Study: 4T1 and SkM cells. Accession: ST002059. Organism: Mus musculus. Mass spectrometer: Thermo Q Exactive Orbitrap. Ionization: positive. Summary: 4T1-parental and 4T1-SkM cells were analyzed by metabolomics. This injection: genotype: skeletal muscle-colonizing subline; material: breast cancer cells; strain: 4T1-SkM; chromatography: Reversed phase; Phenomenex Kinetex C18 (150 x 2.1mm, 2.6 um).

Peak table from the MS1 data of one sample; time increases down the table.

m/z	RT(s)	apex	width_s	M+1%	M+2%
269.201	230	1.8e5	8	-	-
142.967	230	1.8e5	13	-	-
449.148	231	3.4e5	3	-	-
125.964	231	2.9e5	3	-	-
171.959	231	2.6e5	9	-	-
194.975	231	1.4e5	4	-	-
279.159	231	7.7e4	3	-	-
198.011	231	2.7e5	3	-	-
212.986	231	4.3e5	7	-	-
224.988	231	3.5e5	9	-	-
159.983	231	1.9e5	7	-	-
270.886	231	1.6e5	9	-	-
96.515	231	1.3e5	3	-	-
225.911	231	1.3e5	4	-	-
225.986	231	1.2e5	3	-	-
150.112	231	4.4e5	9	-	-
194.096	231	4.4e5	7	-	-
307.964	231	3.8e5	5	-	-
147.031	231	3.6e5	10	-	-
102.066	231	3.6e5	12	-	-
91.028	231	3.0e5	5	-	-
91.008	231	2.7e5	3	-	-
279.969	231	2.6e5	5	-	-
211.135	231	2.2e5	5	-	-
295.918	231	1.3e5	3	-	-
224.992	231	1.0e5	3	-	-
169.089	232	1.7e5	3	-	-
249.434	232	1.5e5	1	-	-
354.840	232	1.4e5	6	-	-
451.163	232	1.3e5	2	-	-
281.913	232	3.0e5	6	-	-
354.931	232	2.6e5	10	-	-
238.943	232	1.9e5	5	-	-
89.002	232	1.7e5	4	-	-
100.033	232	1.2e5	3	-	-
84.081	232	2.3e5	11	-	-
254.915	233	2.8e5	10	-	-
209.120	233	2.3e5	5	-	-
199.029	233	2.2e5	12	-	-
295.941	233	1.9e5	8	-	-
315.884	233	1.1e5	3	-	-
140.011	234	4.1e5	8	-	-
137.046	234	1.1e5	6	-	-
308.857	235	2.6e5	8	-	-
133.927	235	1.7e5	11	-	-
303.883	235	1.7e5	9	-	-
341.923	235	1.6e5	13	-	-
199.975	235	4.4e5	4	-	-
106.086	235	4.1e5	3	-	-
102.091	235	3.8e5	23	-	-
86.096	235	3.2e5	1	-	-
705.055	235	2.0e5	4	-	-
173.956	235	2.2e5	9	-	-
241.001	235	2.2e5	4	-	-
138.989	235	1.5e5	4	-	-
310.854	235	1.4e5	8	-	-
113.518	236	1.5e5	8	-	-
72.937	236	3.9e5	3	-	-
129.959	236	1.6e5	7	-	-
139.998	237	3.7e5	7	-	-
461.813	237	1.7e5	8	-	-
72.081	237	1.5e5	10	-	-
117.529	237	1.5e5	4	-	-
103.037	237	1.3e5	4	-	-
91.008	237	1.2e5	3	-	-
114.516	237	1.1e5	3	-	-
167.982	237	9.8e4	2	-	-
271.916	237	3.8e5	7	-	-
189.489	237	1.9e5	7	-	-
89.002	237	1.9e5	7	-	-
249.434	237	1.7e5	3	-	-
300.920	237	1.7e5	16	-	-
132.004	237	1.3e5	10	-	-
194.985	237	1.3e5	2	-	-
102.128	237	1.2e5	3	-	-
234.459	237	2.0e5	8	-	-
89.011	237	1.7e5	6	-	-
223.014	237	1.4e5	5	-	-
249.938	237	1.4e5	14	-	-
69.495	237	1.1e5	3	-	-
222.016	238	4.0e5	8	-	-
320.883	238	3.6e5	6	-	-
184.485	238	2.7e5	7	-	-
285.399	238	2.3e5	4	-	-
188.457	238	1.5e5	4	-	-
316.891	238	1.4e5	7	-	-
326.920	238	4.4e5	6	-	-
99.010	238	4.0e5	23	-	-
173.960	238	3.2e5	17	-	-
329.918	238	2.9e5	7	-	-
327.918	238	1.8e5	4	-	-
131.024	238	1.7e5	3	-	-
103.955	238	1.7e5	6	-	-
96.514	238	1.1e5	4	-	-
183.982	238	2.6e5	8	-	-
67.996	238	2.0e5	5	-	-
127.023	238	1.8e5	3	-	-
113.035	238	1.8e5	8	-	-
142.983	238	1.1e5	15	-	-
305.899	238	1.1e5	5	-	-
100.932	238	1.0e5	3	-	-
90.005	239	2.7e5	6	-	-
163.491	239	2.3e5	5	-	-
261.465	239	1.5e5	7	-	-
179.991	239	1.4e5	4	-	-
147.984	239	1.2e5	8	-	-
108.015	239	1.7e5	7	-	-
99.513	239	1.4e5	2	-	-
169.006	239	3.3e5	8	-	-
181.993	239	1.9e5	11	-	-
150.988	239	1.3e5	12	-	-
146.081	239	1.2e5	12	-	-
98.016	240	2.2e5	9	-	-
184.989	240	1.8e5	7	-	-
110.052	240	1.0e5	9	-	-
242.022	240	1.7e5	13	-	-
197.013	240	1.7e5	7	-	-
247.467	240	1.3e5	4	-	-
159.989	240	1.0e5	14	-	-
99.514	240	2.2e5	6	-	-
145.985	241	2.3e5	13	-	-
127.972	241	1.5e5	5	-	-
99.514	241	1.3e5	6	-	-
118.047	241	1.1e5	16	-	-
98.994	241	6.9e4	3	-	-
125.071	241	1.1e5	6	-	-
92.522	241	1.1e5	2	-	-
103.036	241	8.3e4	3	-	-
95.044	242	1.7e5	8	-	-
171.034	242	1.6e5	16	-	-
131.032	242	1.0e5	5	-	-
94.547	242	1.0e5	2	-	-
175.957	242	9.3e4	3	-	-
281.913	242	8.5e4	2	-	-
326.936	242	8.7e4	5	-	-
114.558	242	7.2e4	3	-	-
220.461	243	9.9e4	4	-	-
123.545	243	8.0e4	3	-	-
130.509	243	1.1e5	3	-	-
110.053	243	7.8e4	11	-	-
164.136	243	7.4e4	2	-	-
175.500	243	7.2e4	1	-	-
104.532	243	9.2e4	3	-	-
246.861	243	8.9e4	5	-	-
227.011	243	1.3e5	12	-	-
115.968	243	7.1e4	4	-	-
105.954	243	5.7e4	3	-	-
126.030	244	9.5e4	9	-	-
109.042	244	9.4e4	2	-	-
156.994	244	2.8e5	9	-	-
189.980	244	1.9e5	9	-	-
77.043	244	6.7e4	3	-	-
194.139	244	6.4e4	2	-	-
277.859	244	6.3e4	4	-	-
96.961	244	4.4e5	3	-	-
202.016	244	1.3e5	12	-	-
181.048	244	7.0e4	4	-	-
188.457	245	1.1e5	5	-	-
198.011	245	9.6e4	10	-	-
69.994	245	9.4e4	6	-	-
247.467	245	9.0e4	5	-	-
96.515	245	8.6e4	3	-	-
288.890	245	6.7e4	2	-	-
113.007	245	1.2e5	20	-	-
112.955	245	1.1e5	16	-	-
119.089	245	8.5e4	4	-	-
192.976	245	8.4e4	3	-	-
132.048	245	7.1e4	3	-	-
190.967	245	1.3e5	9	-	-
175.957	245	9.8e4	11	-	-
119.514	246	6.4e4	4	-	-
103.532	246	4.7e4	2	-	-
107.517	246	2.2e5	13	-	-
184.989	246	1.7e5	9	-	-
113.517	246	1.3e5	3	-	-
103.036	246	1.1e5	2	-	-
85.048	246	1.1e5	11	-	-
102.128	246	8.7e4	2	-	-
94.065	246	7.3e4	9	-	-
190.003	246	7.3e4	14	-	-
110.059	246	6.6e4	3	-	-
187.126	246	5.3e4	3	-	-
156.994	246	2.8e5	5	-	-
139.998	246	2.1e5	6	-	-
170.981	246	1.1e5	11	-	-
232.961	246	5.9e4	1	-	-
167.982	247	1.8e5	11	-	-
119.036	247	1.2e5	4	-	-
165.994	247	1.1e5	7	-	-
160.097	247	1.0e5	6	-	-
176.499	247	8.2e4	10	-	-
167.486	247	7.1e4	4	-	-
190.993	247	3.2e5	16	-	-
188.512	247	1.6e5	10	-	-
142.959	247	1.5e5	31	-	-
241.998	247	1.2e5	13	-	-
162.983	247	9.0e4	5	-	-
91.007	247	8.3e4	10	-	-
181.996	247	6.1e4	4	-	-
91.504	247	2.9e5	2	-	-
150.056	247	1.9e5	16	-	-
98.016	247	1.5e5	3	-	-
316.914	247	1.4e5	7	-	-
191.956	247	6.2e4	4	-	-
90.510	247	5.4e4	3	-	-
220.935	248	2.4e5	6	-	-
122.964	248	1.2e5	8	-	-
103.037	248	1.2e5	2	-	-
106.029	248	1.0e5	3	-	-
113.518	248	8.4e4	3	-	-
235.973	248	7.6e4	3	-	-
191.978	248	5.6e4	2	-	-
197.001	248	3.6e5	25	-	-
115.017	248	1.3e5	16	-	-
117.529	248	1.3e5	5	-	-
69.494	248	7.0e4	4	-	-
194.139	248	6.8e4	3	-	-
96.515	248	6.3e4	4	-	-
115.527	248	6.0e4	2	-	-
140.015	248	5.8e4	3	-	-
143.040	248	4.0e5	29	-	-
277.965	248	1.7e5	13	-	-
132.048	248	8.3e4	6	-	-
292.867	248	7.1e4	8	-	-
191.962	248	7.0e4	4	-	-
138.991	249	3.0e5	14	-	-
138.480	249	2.4e5	23	-	-
225.987	249	2.2e5	11	-	-
206.938	249	1.3e5	9	-	-
163.984	249	1.1e5	4	-	-
259.894	249	9.0e4	13	-	-
115.039	249	5.5e4	2	-	-
112.520	249	4.2e5	7	-	-
84.057	249	3.3e5	2	-	-
126.955	249	2.5e5	14	-	-
296.859	249	2.0e5	10	-	-
98.016	249	1.9e5	8	-	-
129.951	249	9.9e4	13	-	-
208.971	249	9.0e4	7	-	-
326.936	249	6.6e4	5	-	-
134.477	249	5.2e4	4	-	-
228.986	250	1.9e5	9	-	-
138.988	250	1.9e5	12	-	-
92.503	250	8.1e4	4	-	-
123.545	250	7.3e4	4	-	-
138.055	250	6.2e4	3	-	-
143.082	250	6.0e4	4	-	-
170.469	250	1.4e5	11	-	-
162.998	250	2.9e5	14	-	-
89.002	250	9.1e4	4	-	-
77.043	250	6.7e4	6	-	-
133.105	250	6.7e4	4	-	-
112.988	250	6.6e4	6	-	-
141.091	250	4.8e4	1	-	-
126.030	250	5.6e4	5	-	-
109.989	251	1.3e5	12	-	-
125.972	251	1.1e5	26	-	-
101.984	251	8.3e4	12	-	-
133.974	251	7.6e4	2	-	-
242.891	251	7.5e4	4	-	-
294.862	251	4.5e5	12	-	-
214.003	251	3.8e5	13	-	-
84.057	251	3.7e5	3	-	-
169.997	251	3.5e5	14	-	-
217.998	251	3.1e5	7	-	-
204.967	251	3.1e5	24	-	-
303.883	251	2.5e5	12	-	-
236.938	251	2.5e5	16	-	-
258.886	251	2.4e5	10	-	-
189.959	251	2.3e5	15	-	-
156.976	251	2.2e5	5	-	-
142.962	251	2.2e5	31	-	-
159.962	251	1.9e5	12	-	-
288.919	251	1.7e5	11	-	-
117.934	251	1.6e5	13	-	-
331.915	251	1.5e5	17	-	-
224.996	251	1.5e5	10	-	-
275.888	251	1.4e5	8	-	-
332.886	251	1.3e5	8	-	-
274.901	251	1.1e5	6	-	-
285.893	251	1.1e5	16	-	-
449.813	251	1.1e5	7	-	-
297.917	251	9.9e4	9	-	-
318.907	251	9.0e4	14	-	-
248.901	251	8.2e4	10	-	-
246.861	251	7.4e4	6	-	-
162.983	251	7.1e4	2	-	-
267.901	251	6.7e4	4	-	-
179.991	251	5.9e4	4	-	-
218.993	251	5.1e4	2	-	-
127.967	251	3.9e5	15	-	-
184.961	251	2.7e5	12	-	-
302.896	251	2.1e5	9	-	-
260.924	251	1.2e5	10	-	-
217.954	251	8.8e4	11	-	-
359.818	251	8.5e4	4	-	-
249.970	251	7.7e4	10	-	-
124.978	251	6.4e4	21	-	-
149.956	252	6.4e4	3	-	-
104.512	252	8.0e4	4	-	-
173.001	252	1.2e5	12	-	-
126.990	252	9.8e4	5	-	-
83.517	252	8.5e4	3	-	-
293.854	252	8.4e4	10	-	-
69.495	252	6.4e4	4	-	-
110.053	252	4.5e4	4	-	-
404.816	253	1.8e5	11	-	-
290.912	253	8.7e4	15	-	-
181.996	253	5.7e4	5	-	-
115.028	253	4.5e4	3	-	-
305.892	253	6.8e4	2	-	-
140.982	253	6.3e4	5	-	-
271.894	253	5.8e4	6	-	-
198.011	253	5.6e4	6	-	-
210.933	253	5.2e4	5	-	-
145.929	253	9.4e4	17	-	-
126.536	253	9.4e4	10	-	-
417.846	253	6.4e4	4	-	-
254.949	253	6.2e4	2	-	-
235.960	253	5.7e4	4	-	-
108.961	253	5.5e4	5	-	-
98.995	253	5.4e4	3	-	-
244.998	253	4.8e4	4	-	-
125.038	253	4.7e4	2	-	-
91.505	254	2.8e5	8	-	-
155.974	254	2.2e5	29	-	-
238.927	254	9.9e4	11	-	-
89.002	254	8.9e4	6	-	-
106.029	254	7.0e4	4	-	-
110.060	254	5.2e4	3	-	-
84.057	254	2.7e5	8	-	-
131.035	254	1.7e5	6	-	-
303.058	254	1.4e5	9	-	-
146.961	254	1.3e5	23	-	-
199.000	254	8.6e4	15	-	-
141.014	254	8.2e4	2	-	-
94.547	254	7.8e4	5	-	-
355.876	254	5.8e4	6	-	-
136.022	254	4.8e4	4	-	-
124.059	254	5.1e4	3	-	-
91.524	254	4.7e4	2	-	-
96.961	255	4.1e5	3	-	-
72.937	255	3.3e5	2	-	-
114.961	255	9.0e4	25	-	-
135.080	255	4.8e4	3	-	-
160.965	255	8.9e4	13	-	-
109.989	255	8.7e4	4	-	-
109.042	255	7.4e4	5	-	-
148.475	255	6.4e4	3	-	-
236.957	255	5.8e4	7	-	-
138.980	255	6.2e4	6	-	-
104.532	256	5.3e4	5	-	-
112.520	256	2.2e5	4	-	-
230.982	256	1.7e5	15	-	-
100.932	256	1.1e5	20	-	-
143.959	256	1.1e5	18	-	-
120.025	256	8.7e4	3	-	-
139.998	256	7.1e4	4	-	-
133.033	256	7.0e4	3	-	-
187.956	256	6.9e4	6	-	-
148.018	256	6.7e4	5	-	-
142.967	256	6.3e4	17	-	-
179.991	256	5.7e4	5	-	-
210.932	256	4.6e4	2	-	-
310.854	256	4.4e4	3	-	-
170.001	256	4.2e4	5	-	-
127.979	256	7.6e4	31	-	-
118.028	256	5.8e4	14	-	-
143.082	256	4.0e4	3	-	-
72.937	257	3.3e5	4	-	-
100.014	257	9.6e4	25	-	-
167.107	257	4.3e4	4	-	-
172.990	257	4.2e4	4	-	-
97.968	257	3.8e5	1	-	-
126.989	257	9.0e4	3	-	-
174.976	257	8.2e4	21	-	-
119.957	257	6.4e4	15	-	-
209.042	257	6.3e4	5	-	-
277.859	257	5.5e4	7	-	-
138.991	257	1.4e5	6	-	-
263.057	257	9.6e4	18	-	-
163.984	257	5.3e4	14	-	-
292.867	257	4.6e4	5	-	-
241.216	257	4.1e4	8	-	-
135.945	257	3.8e4	4	-	-
105.016	258	6.7e4	13	-	-
137.964	258	5.3e4	6	-	-
117.024	258	5.3e4	7	-	-
286.891	258	4.7e4	6	-	-
142.086	258	4.0e4	6	-	-
96.961	258	3.6e5	5	-	-
97.968	258	3.4e5	4	-	-
95.085	258	4.3e4	2	-	-
182.022	258	4.0e4	2	-	-
140.985	258	5.3e4	3	-	-
306.892	258	5.2e4	2	-	-
196.039	258	4.8e4	8	-	-
144.138	258	4.1e4	5	-	-
70.013	259	2.7e5	6	-	-
132.035	259	1.1e5	6	-	-
